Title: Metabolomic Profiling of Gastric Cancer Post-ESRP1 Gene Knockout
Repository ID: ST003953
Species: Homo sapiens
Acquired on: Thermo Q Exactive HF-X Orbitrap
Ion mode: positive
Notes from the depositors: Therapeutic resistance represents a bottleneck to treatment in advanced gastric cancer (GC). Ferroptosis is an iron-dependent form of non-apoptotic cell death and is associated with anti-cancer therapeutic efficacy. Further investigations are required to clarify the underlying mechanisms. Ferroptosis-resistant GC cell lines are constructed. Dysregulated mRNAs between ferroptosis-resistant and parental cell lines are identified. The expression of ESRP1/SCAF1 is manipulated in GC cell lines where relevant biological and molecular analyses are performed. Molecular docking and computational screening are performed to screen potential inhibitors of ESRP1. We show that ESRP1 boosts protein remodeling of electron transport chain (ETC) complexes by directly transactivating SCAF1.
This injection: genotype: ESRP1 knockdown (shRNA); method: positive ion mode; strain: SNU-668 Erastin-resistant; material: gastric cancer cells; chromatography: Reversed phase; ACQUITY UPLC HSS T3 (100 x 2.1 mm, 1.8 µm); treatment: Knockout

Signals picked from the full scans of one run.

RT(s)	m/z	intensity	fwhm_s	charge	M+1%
418	102.0921	1.1e7	2	-	-
418	741.5289	3.6e6	10	1	41
418	233.1315	2.6e6	45	-	-
418	426.1387	2.3e6	17	-	-
418	184.0731	2.1e6	8	-	-
418	410.1651	2.0e6	15	-	-
418	475.2866	1.4e6	27	-	-
418	303.1876	8.4e5	12	-	-
418	84.2838	8.4e5	5	-	-
418	327.1406	8.0e5	3	-	-
419	797.5273	3.5e6	6	1	45
419	838.5078	2.1e6	8	-	-
419	516.2944	1.9e6	12	-	-
419	330.3361	1.7e6	13	-	-
419	316.3204	1.6e6	11	-	-
419	464.3416	1.3e6	29	-	-
419	346.3310	1.1e6	14	-	-
419	332.3305	2.7e6	11	-	-
419	240.2273	1.3e6	13	-	-
419	223.1537	1.2e6	33	-	-
419	768.5472	1.1e6	6	-	-
419	783.5144	9.2e5	10	-	-
420	628.5344	8.9e5	6	-	-
420	280.1618	8.0e5	6	-	-
420	463.3748	2.4e6	4	-	-
420	329.1659	2.2e6	45	-	-
420	371.3147	1.2e6	16	-	-
420	562.5378	1.1e6	12	-	-
420	384.2067	9.6e5	12	-	-
420	552.3217	9.5e5	10	-	-
420	432.2794	9.0e5	25	-	-
420	303.0564	8.4e5	17	-	-
421	643.5043	2.0e6	7	-	-
421	622.5755	1.3e6	9	-	-
421	840.5123	1.1e6	14	-	-
421	822.5380	1.1e6	16	-	-
421	404.3635	1.1e6	11	-	-
421	813.4961	1.1e6	7	-	-
421	767.5409	9.4e5	7	-	-
421	383.2757	7.8e5	7	-	-
421	241.1136	3.6e6	44	-	-
421	627.5312	2.6e6	6	-	-
421	282.2644	2.0e6	15	-	-
421	298.2219	2.0e6	40	-	-
421	727.5621	1.0e6	5	-	-
421	379.2813	8.2e5	3	-	-
421	495.3276	7.8e5	8	-	-
422	754.5349	1.3e7	13	-	-
422	770.5090	6.6e6	14	-	-
422	865.5271	1.5e6	11	-	-
422	481.2606	1.1e6	29	-	-
422	854.4815	9.6e5	10	-	-
422	551.3540	8.1e5	10	-	-
422	593.3859	4.4e6	53	-	-
422	437.2332	2.5e6	41	1	27
422	581.3984	1.3e6	12	-	-
422	429.3179	8.4e5	18	-	-
423	355.2444	1.7e6	35	-	-
423	522.3543	1.3e6	13	-	-
423	281.1643	1.2e6	16	-	-
423	463.3017	9.4e5	9	-	-
423	755.5382	6.8e6	13	-	-
423	784.5844	3.0e6	12	-	-
423	771.5125	2.6e6	13	1	45
423	806.5665	2.5e6	14	1	52
423	487.3593	2.2e6	45	-	-
423	323.2939	2.1e6	15	-	-
423	812.4928	1.7e6	12	-	-
423	855.4862	1.4e6	7	-	-
423	416.3100	1.3e6	7	-	-
423	814.4929	1.1e6	7	-	-
423	591.5813	9.5e5	29	-	-
423	502.3773	9.2e5	24	-	-
423	227.1751	8.5e5	18	-	-
424	114.0663	1.3e6	17	-	-
424	479.3322	1.1e6	16	-	-
424	407.2757	1.0e6	18	-	-
424	341.2215	4.1e6	51	1	29
424	706.5370	2.8e6	13	-	-
424	449.1861	1.5e6	11	-	-
424	457.2759	1.4e6	20	-	-
424	828.4671	9.8e5	11	-	-
424	517.3695	9.1e5	24	-	-
425	537.3503	1.4e6	17	-	-
425	610.1830	1.1e6	6	-	-
425	102.1090	3.0e6	11	-	-
425	729.5226	1.2e6	8	-	-
425	379.1907	9.6e5	28	-	-
425	493.3644	4.4e6	4	1	29
425	282.1923	1.4e6	12	-	-
425	88.1092	1.1e6	6	-	-
425	246.2294	7.9e5	4	-	-
426	455.4086	5.0e6	4	1	33
426	103.1250	2.2e6	30	-	-
426	785.5870	1.6e6	13	-	-
426	473.4386	8.3e5	7	-	-
426	544.3367	7.9e5	8	-	-
426	414.2696	1.9e6	27	-	-
427	839.5114	1.8e6	14	-	-
427	158.9639	9.2e5	6	-	-
